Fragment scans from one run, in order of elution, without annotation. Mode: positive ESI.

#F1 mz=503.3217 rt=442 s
          m/z Rel. Int. [%]
     503.3202           100
     467.3082            29
     467.8124            16
     468.3143            11
     131.0747             9
     501.3474             7
     443.3476             4
     501.3095             4
     261.1648             3

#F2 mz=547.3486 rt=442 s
          m/z Rel. Int. [%]
     547.3478           100
     117.0952             4
     511.3378             3
     505.3183             3
     511.8353             3
     523.3348             2
     518.3484             2
     491.2796             2
     375.2016             2
     487.2733             2
     317.1613             2
     131.0756             2
     184.0736             2
     518.8513             2

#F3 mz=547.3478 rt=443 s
          m/z Rel. Int. [%]
     547.3463           100
     487.2815             5
     184.0774             4
     104.1121             4
     523.3312             4
     117.0967             3
     518.8556             3
     518.3425             3
      99.0855             3
     103.0427             3
     433.2428             3
     375.2128             2
     313.2053             2
     341.3080             2

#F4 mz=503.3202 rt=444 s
          m/z Rel. Int. [%]
     503.3231           100
     467.3122            42
     501.3542            32
     467.8111            27
     468.3234             8

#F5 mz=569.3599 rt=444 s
          m/z Rel. Int. [%]
     569.3625           100
     103.0433             4

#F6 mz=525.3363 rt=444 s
          m/z Rel. Int. [%]
     525.3334           100
     184.0766            33
     104.1108             5
     175.1374             4
     496.8384             4
     489.8246             3
     496.3321             3
     341.3046             3
     185.0784             2
     223.1147             2

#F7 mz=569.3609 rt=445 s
          m/z Rel. Int. [%]
     569.3620           100
     131.0733             5
     533.3526             5

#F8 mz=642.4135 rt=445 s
          m/z Rel. Int. [%]
     642.4093           100
     131.0734            31
     606.4001            19
     606.9045            17
     469.3696            15
     165.0935             7
     607.3960             6
     357.2309             4

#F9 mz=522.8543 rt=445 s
          m/z Rel. Int. [%]
     184.0759           100
     496.3352            18
     104.1121            15
     496.8338            10
     341.3084            10
     389.2202            10
     506.3652             9
     331.1805             9

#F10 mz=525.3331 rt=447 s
          m/z Rel. Int. [%]
     525.3343           100
     184.0766            25
     496.3312             5
     341.3075             4
     389.2112             4
     104.1116             3
     117.0962             3
     447.2639             3
     505.2976             3
     455.1469             2
     496.8229             2

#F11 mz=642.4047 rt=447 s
          m/z Rel. Int. [%]
     642.4059           100
     469.3681            74
     165.0940            47
     606.3960            21
     606.8976            18
     607.3971            17
     131.0732            16
     470.3691            11
     117.0960             5
     385.2195             5
     103.0782             4
     321.2351             4
     132.0794             4

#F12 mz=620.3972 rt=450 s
          m/z Rel. Int. [%]
     620.3965           100
     131.0749            14
     584.3842            10
     585.3896             5
     584.8915             5
     540.0042             4
     117.0973             4
     175.1381             3
     233.1757             3
     353.2045             3
     103.0804             3

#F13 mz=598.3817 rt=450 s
          m/z Rel. Int. [%]
     598.3831           100
     562.3689            13
     562.8700            11
     131.0743             8
     563.3705             5
     117.0949             3
     259.1432             3

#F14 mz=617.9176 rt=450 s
          m/z Rel. Int. [%]
     584.3793           100
     117.0945            84
     175.1386            66
     591.8979            45
     584.8913            40
     558.0238            38

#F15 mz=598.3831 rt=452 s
          m/z Rel. Int. [%]
     598.3814           100
     131.0743             4
     562.8716             4
     562.3741             3
     117.0947             2
     157.1056             2
     233.1797             2
     569.9023             2
     569.3841             2
     457.3283             1
     371.2399             1
     108.0900             1
     175.1335             1
     219.1619             1

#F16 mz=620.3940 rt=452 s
          m/z Rel. Int. [%]
     620.3954           100
     584.3793             4
     175.1363             3
     584.8895             3
     117.0937             3
     539.9993             3
     131.0762             3
     521.2922             2
     165.0936             2
     591.3896             2
     591.8934             2
     405.2106             2
     592.3945             2
     133.0900             2

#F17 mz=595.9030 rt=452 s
          m/z Rel. Int. [%]
     117.0946           100
     175.1367            62
     569.3725            57
     562.3656            51
     103.0434            46
     525.3430            33
     563.3647            32
     569.8801            29
     593.3965            29
     462.2752            28
     593.3521            28
     457.3170            27
     186.1257            26
     157.1224            26

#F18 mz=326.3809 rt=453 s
          m/z Rel. Int. [%]
     326.3805           100
     186.2245            21
     184.2084             3

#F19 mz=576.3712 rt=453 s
          m/z Rel. Int. [%]
     576.3688           100
     540.3586             4
     547.3638             3
     117.0950             2
     108.0921             2
     103.0418             2
     573.3617             2
     175.1356             2
     540.8547             2
     259.1402             2
     233.1757             2
      99.0848             1
      87.0481             1
     547.8606             1

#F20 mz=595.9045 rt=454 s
          m/z Rel. Int. [%]
     569.3819           100
     117.0947            94
     175.1344            65
     233.1780            57
     103.0449            55
     131.0750            51
     535.3115            50
     419.2317            42
     361.1941            37
     136.0486            32
     562.3709            31
     594.3612            31
     477.2676            29
     462.2780            28

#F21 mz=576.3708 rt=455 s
          m/z Rel. Int. [%]
     576.3676           100
     117.0945             5
     103.0448             3
     433.2450             3
     540.3566             3
     175.1337             2
     547.3723             2
     540.8577             2
     491.2835             2
     375.1986             2
     549.3212             2
     255.1617             2
     317.1561             1
      87.0491             1

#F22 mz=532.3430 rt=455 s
          m/z Rel. Int. [%]
     532.3429           100
     496.3348            37
     496.8334            21
     497.3271             5
     131.0735             5
     201.0993             3
     103.0778             3
     331.2154             3

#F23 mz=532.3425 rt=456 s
          m/z Rel. Int. [%]
     532.3431           100
     496.3320            43
     496.8351            16
     497.3288             6
     131.0757             6
     496.2855             5
     529.3107             4
     259.1449             4

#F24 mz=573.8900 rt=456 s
          m/z Rel. Int. [%]
     117.0940           100
     375.2011            75
     547.8677            69
     103.0445            62
     433.2437            57
     276.0703            52
     157.1076            51
     447.2919            48
     491.2796            44
     157.1266            40
     547.3785            37

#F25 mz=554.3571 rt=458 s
          m/z Rel. Int. [%]
     554.3555           100
     525.3557             5
     447.2553             3
     525.8502             2
     389.2143             2

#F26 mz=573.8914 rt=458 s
          m/z Rel. Int. [%]
     547.3660           100
     571.4031            71
     540.3660            69
     570.8952            66

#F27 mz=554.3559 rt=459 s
          m/z Rel. Int. [%]
     554.3546           100
     525.8550             5
     525.3505             5
     505.2967             3
     447.2552             3
     117.0953             3
     331.1741             2
     313.2024             2
     518.3414             2
      99.0839             2
     389.2296             2
     448.2992             2

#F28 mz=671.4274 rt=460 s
          m/z Rel. Int. [%]
     671.4283           100
     635.9193            18
     131.0734            14
     635.4172            13
     636.4101             8
     103.0798             5
     668.4048             5

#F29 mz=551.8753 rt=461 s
          m/z Rel. Int. [%]
     525.3489           100
     447.2739            52
     117.0603            51
     389.2193            50
     117.0944            46
     171.1235            34

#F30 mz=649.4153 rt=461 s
          m/z Rel. Int. [%]
     649.4155           100
     613.9045            16
     613.4020            14
     131.0731            10
     175.1373             5

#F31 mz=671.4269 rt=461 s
          m/z Rel. Int. [%]
     671.4293           100
     131.0769             8
     635.4227             7
     117.0935             6
     186.1270             4
      99.0853             4
     635.9120             4
     233.1797             3

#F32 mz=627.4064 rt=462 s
          m/z Rel. Int. [%]
     627.4017           100
     131.0732            17
     591.8936            12
     591.3917            11
     592.3943             5
     279.2367             4

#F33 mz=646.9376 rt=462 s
          m/z Rel. Int. [%]
     613.9070           100
     613.3927            48
     131.0748            44
     117.0942            29
     643.4288            27

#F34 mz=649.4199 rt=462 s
          m/z Rel. Int. [%]
     649.4166           100
     613.4107            10
     131.0740             8
     175.1375             7
     647.4266             6
     613.9024             5
     117.0951             4
     103.0786             4
     613.3634             3
     620.9100             3
     103.0449             3
     620.4150             3

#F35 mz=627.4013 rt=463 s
          m/z Rel. Int. [%]
     627.4006           100
     592.3925             5
     131.0720             5
     591.3931             5
     117.0941             3
     175.1362             3
     591.8829             3

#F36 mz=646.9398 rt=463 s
          m/z Rel. Int. [%]
     117.0946           100
     613.4049            84
     175.1348            83
     131.0737            55
     643.4224            53
     347.1755            52
     233.1775            50
     371.2443            50
     644.4510            48
     613.9058            46
     643.9335            45
     103.0418            44

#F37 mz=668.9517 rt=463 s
          m/z Rel. Int. [%]
     117.0956           100
     665.4420            62
     348.2894            52
     175.1363            37
     665.9425            35
     131.0724            30
      87.0507            28
     623.3680            28
     157.1309            26

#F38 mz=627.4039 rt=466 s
          m/z Rel. Int. [%]
     627.4023           100
     117.0944             5
     419.2260             3
     186.1282             3
     361.1830             2
     535.3062             2
     175.1371             2
     477.2662             2
     103.0433             2
     157.1057             2
     389.2527             2
     599.3945             2
     593.3604             1
     598.4032             1

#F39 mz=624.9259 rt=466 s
          m/z Rel. Int. [%]
     622.0267           100
     117.0954            45
     175.1339            19
     598.3962            18
     623.0308            17
     621.4181            15
     103.0433            14
     233.1764            12
     157.1248            11
     621.9264            10
     115.0793            10
      87.0488             9
     361.1864             9
     118.0981             9

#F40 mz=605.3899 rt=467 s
          m/z Rel. Int. [%]
     605.3895           100
     165.0960             9
     117.0952             5
     576.3910             3
     175.1353             3
     603.4095             2
     233.1770             2
     576.8930             2
     375.2029             2
     433.2407             2
      87.0482             1
     103.0438             1
     569.3750             1
     549.3184             1

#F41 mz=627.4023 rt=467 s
          m/z Rel. Int. [%]
     627.4020           100
     598.3963             4
     117.0943             4
     361.1854             4
     103.0436             3
     535.3083             3
     175.1356             3
      99.0836             3
     157.1247             2
     598.8957             2
     419.2332             2
     186.1263             2
     593.3549             2
     389.2530             1

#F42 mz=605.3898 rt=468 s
          m/z Rel. Int. [%]
     605.3898           100
     165.0946            12
     175.1382             3
     491.2819             2
     549.3277             2
     576.3820             2
     576.8818             2
      99.0852             2
     117.0947             2
     233.1764             2
     375.2021             2
     603.3982             1
     313.2008             1
     317.1584             1

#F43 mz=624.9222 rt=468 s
          m/z Rel. Int. [%]
     622.0308           100
     117.0944            19
     621.4119            17
     175.1347            16
     623.0334            15
     621.9287            14
     103.0434            13
     361.1858            11
     419.2278            11
     540.0070             9
     598.3815             9
     598.9001             8
      99.0839             8
     233.1857             7

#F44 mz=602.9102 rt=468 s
          m/z Rel. Int. [%]
     117.0946           100
     165.0935            82
     576.3870            57
     576.8896            51
     103.0430            50
     433.2414            50
     491.2769            48
     161.0857            44
     233.1775            44
     175.1347            39
     375.1982            39
     389.2538            39
     371.2405            38
     313.2027            35

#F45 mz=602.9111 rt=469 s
          m/z Rel. Int. [%]
     117.0955           100
     175.1372            90
     433.2465            64
     576.8943            51
     103.0439            46
      87.0488            40
     165.0931            40
     491.2902            40
     505.3336            37
     233.1779            36
     549.3379            36
     317.1637            35

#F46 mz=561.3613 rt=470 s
          m/z Rel. Int. [%]
     561.3631           100
     525.3497            38
     558.3547            12
     525.8524            11
     131.0748             7
     558.0232             5
     526.3498             5

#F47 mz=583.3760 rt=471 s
          m/z Rel. Int. [%]
     583.3766           100
     117.0942             4
     554.3723             3
     107.0904             3
     175.1370             3
     554.8763             3
     157.1258             2
     117.0601             2
     131.0762             2
     528.0157             2
     145.0926             2

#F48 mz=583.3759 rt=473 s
          m/z Rel. Int. [%]
     583.3752           100
     554.3705             5
     554.8854             3
     117.0963             3
     563.3436             2
     389.2129             2
     447.2647             2
     157.1036             2
     175.1393             2
     233.1755             2

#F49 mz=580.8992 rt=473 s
          m/z Rel. Int. [%]
     447.2613           100
     554.8768            99
     554.3732            94
     117.0597            85
     175.1371            85
     117.0942            73
     313.2015            63
     131.0756            57
     563.3548            53
     108.0919            49
      99.0866            48
     555.4015            48
     579.3524            44

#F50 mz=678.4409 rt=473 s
          m/z Rel. Int. [%]
     678.4365           100
     642.4213            12
     131.0727             9
     676.4263             7
     117.0928             5

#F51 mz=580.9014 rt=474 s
          m/z Rel. Int. [%]
     554.3766           100
     554.8763            81
     117.0603            71
     313.1996            52
     389.2256            48
     563.3531            42

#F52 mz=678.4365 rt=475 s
          m/z Rel. Int. [%]
     678.4366           100
     642.4130             6
     649.4428             4
     643.4349             4
     117.0968             3
     447.2916             3
     233.1775             3
     175.1368             3
     675.4212             3
     131.0739             3
     676.4323             3

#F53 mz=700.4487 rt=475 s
          m/z Rel. Int. [%]
     700.4499           100
     117.0972             6
     175.1357             6
     186.1270             4
     671.4545             4
     447.2919             4
     233.1811             3
     671.9445             3
     255.1572             3
     623.3649             3
     313.1964             3
     505.3281             3
     681.3980             3
     389.2532             3

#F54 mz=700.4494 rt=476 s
          m/z Rel. Int. [%]
     700.4506           100
     175.1362             7
     117.0968             4
     389.2516             3
     233.1753             2
     333.1514             2
     449.2430             2
     671.4482             2
     664.4366             2
     157.1292             2
     186.1287             2
     103.0442             2
     313.2011             2
     131.0747             1

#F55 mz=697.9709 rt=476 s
          m/z Rel. Int. [%]
     175.1364           100
     694.4633            72
     233.1809            66
     117.0945            61
     103.0432            48
      99.0872            45
     186.1257            42
     681.4036            42
     565.3137            41
     391.1980            40
     507.2777            39
     333.1545            32
     108.0893            29
     671.4434            29

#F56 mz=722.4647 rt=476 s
          m/z Rel. Int. [%]
     722.4603           100
     117.0954             8
     157.1044             4
     313.2025             4
     175.1373             3
     233.1712             3
     693.4628             3
     331.2111             3
     157.1257             3
     609.3478             3
     319.1383             3
     151.0730             3
      87.0498             2
     551.3058             2

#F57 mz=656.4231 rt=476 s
          m/z Rel. Int. [%]
     656.4224           100
     117.0953             5
     175.1349             3
     131.0748             3
     477.2659             2
     419.2267             2
     389.2478             2
     620.4268             2
     361.1802             2

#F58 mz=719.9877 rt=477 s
          m/z Rel. Int. [%]
     716.4750           100
     716.9772            65
     117.0952            35
     715.9759            26
     717.4773            19
     306.2791            19
      99.0854            16
     667.3872            15
     157.1278            15
     175.1345            14
     244.1746            14

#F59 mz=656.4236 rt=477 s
          m/z Rel. Int. [%]
     656.4237           100
     117.0963             5
     175.1356             3
     103.0413             2
     108.0907             2
     361.1874             2
     233.1795             2
      87.0502             2
     651.3945             2
     627.9247             2
     115.0806             1
     593.3494             1
      99.0858             1
     371.2409             1

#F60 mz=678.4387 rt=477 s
          m/z Rel. Int. [%]
     678.4373           100
     117.0949             6
     405.2158             3
     579.3319             3
     175.1349             3
     233.1784             2
     389.2504             2
     447.2947             2
     186.1266             2
     331.2129             2
     637.3729             2
     157.1276             2
     464.2541             1
     649.4323             1

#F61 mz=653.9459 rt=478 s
          m/z Rel. Int. [%]
     175.1362           100
     117.0955            80
     627.4285            57
     651.3944            44
     233.1764            43
     166.0952            39
     477.2650            39
     650.4349            38
      99.0863            37
     313.2047            33
     147.0713            32
     389.2558            32
     205.1097            31
     627.9152            29

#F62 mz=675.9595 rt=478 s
          m/z Rel. Int. [%]
     175.1368           100
     117.0946            89
     233.1757            53
     115.0789            52
     637.3738            50
     672.4432            45
     103.0436            42
     331.2113            39
     389.2508            39
     521.2977            39
     672.9509            38
     638.3862            36
     186.1279            34
     673.3885            32

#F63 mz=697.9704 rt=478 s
          m/z Rel. Int. [%]
     694.4661           100
     694.9673            57
     117.0963            45
     233.1735            21
     695.4639            18
     175.1381            16
     207.1248            15
     391.1937            15

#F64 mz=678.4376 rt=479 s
          m/z Rel. Int. [%]
     678.4390           100
     117.0942             7
     175.1374             5
     347.1718             4
     157.1236             3
     649.9371             3
      87.0497             2
     389.2575             2
     521.2935             2
     405.2095             2
     103.0427             2
     579.3365             2
     637.3749             2
     638.3784             2

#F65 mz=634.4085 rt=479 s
          m/z Rel. Int. [%]
     634.4109           100
     117.0958             5
     175.1380             4
     605.4083             2
     313.2005             2
     375.1993             2
     433.2418             2
     491.2855             2
     103.0459             2
     605.9094             2
     606.4084             2
     607.3619             2
     157.1230             2
     233.1763             1

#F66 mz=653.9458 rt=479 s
          m/z Rel. Int. [%]
     117.0953           100
     175.1352            54
     477.2662            42
     233.1749            41
     361.1877            31
     535.3104            30
     627.4202            26
     419.2237            23
     103.0428            23
     650.4421            23
     389.2529            20
     313.2029            19
     627.9177            19
     651.4052            18

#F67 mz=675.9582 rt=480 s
          m/z Rel. Int. [%]
     672.4454           100
     672.9482            55
     175.1365            41
     637.3755            39
     389.2488            38
     233.1751            35
     521.2955            34
     117.0936            31
     347.1668            29
     405.2180            26
     336.0653            25
     649.4263            22
     579.3298            22

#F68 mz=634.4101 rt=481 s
          m/z Rel. Int. [%]
     634.4091           100
     117.0937             3
     605.4058             3
     389.2500             3
     375.2011             3
     233.1789             2
     175.1342             2
     433.2420             2
     549.3284             2
     631.4598             2
     313.2047             2
      87.0494             2
     103.0433             1
     491.2836             1

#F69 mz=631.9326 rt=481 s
          m/z Rel. Int. [%]
     117.0951           100
     175.1362            73
     491.2800            69
     549.3274            63
     628.4161            57
     433.2343            56
     313.2010            51
     389.2537            47
     103.0436            45
     607.3631            42
      99.0869            37
     375.2009            33
     244.1697            29
     605.9036            29

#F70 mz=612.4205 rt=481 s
          m/z Rel. Int. [%]
     471.3815           100
     103.0462            98
     175.1361            87
     108.0890            86
     117.0924            76
     583.8868            76

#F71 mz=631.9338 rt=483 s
          m/z Rel. Int. [%]
     628.4193           100
     117.0942            89
     549.3187            77
     175.1360            74
     447.2920            67
     629.4288            63
     433.2362            62
     157.1031            59
     103.0430            56
     375.1997            54
     605.4188            54
     605.9139            53
     389.2507            51

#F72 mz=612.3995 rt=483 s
          m/z Rel. Int. [%]
     612.3983           100
     117.0946             8
     583.4011             5
     552.0389             4
     279.2345             3
     609.3664             3

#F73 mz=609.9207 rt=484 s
          m/z Rel. Int. [%]
     175.1361           100
     607.0523            79
     117.0943            78
     583.8914            71
      99.0858            69
     279.2368            69
     447.2450            68
     583.4022            67
     115.0778            66
     389.2216            64
     371.2384            59
     117.0604            55
     563.3453            54
     291.2179            50

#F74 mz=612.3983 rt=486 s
          m/z Rel. Int. [%]
     612.3973           100
     583.3900             4
     447.2557             4
     583.8949             3
     563.3429             3
     117.0958             3
     389.2143             2
     447.2982             2
     609.4353             2
     233.1777             2
     117.0600             2
     505.2942             2
     313.2043             2
     331.1807             2

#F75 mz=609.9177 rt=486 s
          m/z Rel. Int. [%]
     326.2192           100
     583.3952            92
     325.2155            90
     563.3455            78
     117.0951            77
     447.2658            73
     233.1757            56
     606.4048            56
     279.2355            53
     389.2570            49
     606.9210            49
     607.4464            48
     583.8944            42

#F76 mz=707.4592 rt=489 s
          m/z Rel. Int. [%]
     707.4571           100
     117.0951             7
     157.1075             4
     175.1359             3
     233.1774             3
     389.2504             3
     463.2533             2
     103.0429             2
     637.3829             2
     347.1680             2
     695.4203             2
      99.0845             2
     291.2183             2
     405.2079             2

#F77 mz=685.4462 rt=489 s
          m/z Rel. Int. [%]
     685.4452           100
     117.0949             5
     175.1330             4
     447.2909             3
     419.2275             3
     593.3534             3
     477.2673             3
      87.0502             2
     651.3889             2
     389.2524             2
     103.0425             2
     186.1283             2
     303.1447             2
     656.4412             2

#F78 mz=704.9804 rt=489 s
          m/z Rel. Int. [%]
     117.0959           100
     233.1788            65
     175.1351            64
      87.0482            47
     579.3384            44
     701.4669            39
     157.1097            39
     637.3881            38
     701.9745            34
     163.1013            34
     463.2485            30
     186.1283            30
     331.2094            28
     103.0442            26

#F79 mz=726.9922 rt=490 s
          m/z Rel. Int. [%]
     723.4831           100
     117.0943            56
     175.1362            51
     723.9845            39
     157.1269            33
     389.2527            28
     722.9766            24
     724.4855            22
      99.0860            21
     233.1799            21
     391.1913            18
     118.0983            18
     681.4025            18
     565.3171            18

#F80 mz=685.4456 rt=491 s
          m/z Rel. Int. [%]
     685.4443           100
     593.3502             5
     175.1375             4
     117.0958             4
     157.1073             3
     535.3087             3
     447.2950             3
     233.1789             3
     103.0424             3
     651.3926             2
     389.2557             2
     313.2001             2
     419.2236             2
     303.1472             2

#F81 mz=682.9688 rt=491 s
          m/z Rel. Int. [%]
     679.4621           100
     419.2226            99
     175.1347            98
     651.3929            96
     447.2942            90
     117.0946            85
     389.2528            84
     157.1274            77
     656.4506            70
     233.1765            67
     361.1873            59
     656.9466            59
     157.1094            58
     205.1124            58

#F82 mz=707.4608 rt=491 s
          m/z Rel. Int. [%]
     707.4574           100
     117.0958             7
     175.1357             5
     637.3807             3
     447.2938             3
     695.4179             3
     131.0760             3
     186.1270             3
     108.0917             3
     579.3323             3
     331.2133             2
     389.2523             2
     505.3408             2
      99.0855             2

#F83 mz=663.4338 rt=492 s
          m/z Rel. Int. [%]
     663.4323           100
     175.1353             5
     117.0952             4
     103.0443             4
     447.2899             3
     607.3700             3
     115.0792             2
     186.1270             2
      99.0843             2
     331.2080             2
     491.2804             2
     313.2047             2
     157.1214             2
      87.0492             1

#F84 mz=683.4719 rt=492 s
          m/z Rel. Int. [%]
     175.1352           100
     117.0934            81
     593.3550            56
     419.2285            49
     679.9646            44
     115.0796            35
     389.2502            34
     477.2703            34
     505.3378            33
     233.1872            31
     535.3188            31
     651.3892            30
     371.2359            30
     103.0429            29

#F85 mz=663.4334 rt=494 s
          m/z Rel. Int. [%]
     663.4314           100
     175.1382             6
     117.0964             4
     634.4238             2
     634.9298             2
     317.1589             2
     157.1273             2
     607.3619             2
     433.2406             2
     491.2868             2
     549.3215             2
     375.1995             2
     233.1797             2
     255.1591             2

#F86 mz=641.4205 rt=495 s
          m/z Rel. Int. [%]
     641.4185           100
     612.4164             8
     117.0962             5
     389.2185             3
     563.3402             3
     233.1786             3
     313.1997             3
     331.2109             3
     175.1385             3
     505.2991             3
     157.1085             2
     389.2540             2
     621.3799             2
      87.0494             2

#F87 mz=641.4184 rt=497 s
          m/z Rel. Int. [%]
     641.4191           100
     117.0957             5
     389.2136             4
     612.4192             4
     447.2645             4
     563.3481             3
     505.2904             3
     612.9195             3
     175.1369             3
     331.1788             3
     175.1013             2
     621.3846             2
     582.2517             2
     505.3313             2

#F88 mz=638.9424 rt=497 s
          m/z Rel. Int. [%]
     581.2491           100
     337.0251            64
     117.0939            44
     612.4155            44
     393.0893            42
     389.2505            42
     637.3071            41
     389.2115            38
     447.2513            38
     612.9199            37
     175.1374            35
     582.2498            35
     635.4061            32
     233.1756            30

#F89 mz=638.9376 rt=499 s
          m/z Rel. Int. [%]
     581.2456           100
     525.1826            34
     635.4355            33
     393.0823            30
     582.2409            29
     637.3123            25
     337.0255            23
     612.9216            19
     175.1383            18
     117.0940            15
     612.4241            14
     505.2960            13
     469.1167            13
     621.3788            12

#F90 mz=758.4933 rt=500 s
          m/z Rel. Int. [%]
     758.4916           100
     117.0956            10
     233.1761             5
     157.1253             5
     389.2504             4
     186.1281             4
     447.2981             4
     175.1366             3
     507.2813             3
     681.4028             3
     291.2191             3
     103.0437             3
     623.3597             3
     157.1073             3

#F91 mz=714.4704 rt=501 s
          m/z Rel. Int. [%]
     714.4639           100
     117.0951             5
     175.1384             4
     709.4335             4
     651.3973             4
     710.4476             3
     477.2647             3
     389.2535             3
     535.3122             3
     593.3507             2
     313.2006             2
     419.2227             2
     103.0445             2
     115.0811             2

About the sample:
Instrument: impact
Study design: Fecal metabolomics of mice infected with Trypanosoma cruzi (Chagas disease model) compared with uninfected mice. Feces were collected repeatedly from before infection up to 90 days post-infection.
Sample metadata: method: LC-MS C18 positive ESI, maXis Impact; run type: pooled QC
